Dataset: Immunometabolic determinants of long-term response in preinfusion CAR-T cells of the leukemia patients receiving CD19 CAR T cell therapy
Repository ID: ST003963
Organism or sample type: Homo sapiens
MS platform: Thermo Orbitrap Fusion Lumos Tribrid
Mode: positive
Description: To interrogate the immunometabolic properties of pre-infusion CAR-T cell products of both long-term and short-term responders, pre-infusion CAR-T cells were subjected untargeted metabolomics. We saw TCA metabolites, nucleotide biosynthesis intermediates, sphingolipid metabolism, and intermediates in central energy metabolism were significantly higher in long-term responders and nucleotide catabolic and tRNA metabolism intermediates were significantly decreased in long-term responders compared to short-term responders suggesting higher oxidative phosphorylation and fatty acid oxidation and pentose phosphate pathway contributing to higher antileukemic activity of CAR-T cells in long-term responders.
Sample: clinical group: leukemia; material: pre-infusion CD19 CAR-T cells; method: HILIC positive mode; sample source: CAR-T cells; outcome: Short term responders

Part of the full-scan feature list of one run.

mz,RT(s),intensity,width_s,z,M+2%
261.1599,88,8.4e4,20,-,-
230.1036,89,1.3e5,27,-,-
140.1263,89,1.0e5,11,-,-
144.0768,89,7.3e5,19,-,-
152.0567,89,1.0e5,15,-,-
392.2460,89,9.0e4,9,-,-
126.0913,89,8.6e4,18,-,-
131.1623,90,9.2e5,18,-,-
228.1595,90,1.3e5,84,-,-
386.1243,90,1.0e5,23,-,-
236.1758,90,9.8e4,9,-,-
80.0494,90,7.9e5,6,-,-
201.9758,90,1.5e5,4,-,-
99.0440,90,1.5e5,86,-,-
394.1538,90,1.4e5,51,-,-
254.1751,90,1.0e5,32,-,-
213.1124,90,8.6e4,11,-,-
168.0768,90,8.5e4,4,-,-
380.2280,90,8.3e4,8,-,-
113.1072,91,8.8e5,13,-,-
244.1908,91,5.4e5,16,1,-
212.9914,91,1.4e5,65,-,-
782.5685,91,9.8e4,12,-,-
269.1383,91,8.7e4,20,-,-
219.1744,91,8.4e4,9,-,-
199.1077,91,8.3e4,13,-,-
226.1803,92,8.1e5,15,1,-
124.0523,92,6.8e5,14,-,-
359.1248,92,1.1e5,14,-,-
329.0053,92,9.1e4,3,-,-
74.0982,93,4.0e5,9,-,-
348.2018,93,9.6e4,11,-,-
438.3791,93,9.3e4,17,-,-
612.1823,93,8.9e4,13,-,-
388.2544,93,8.4e4,10,-,-
123.0592,93,2.2e5,11,-,-
216.1343,93,2.0e5,14,-,-
242.1752,93,1.2e5,36,-,-
227.0093,93,1.1e5,70,-,-
339.2892,93,1.0e5,6,-,-
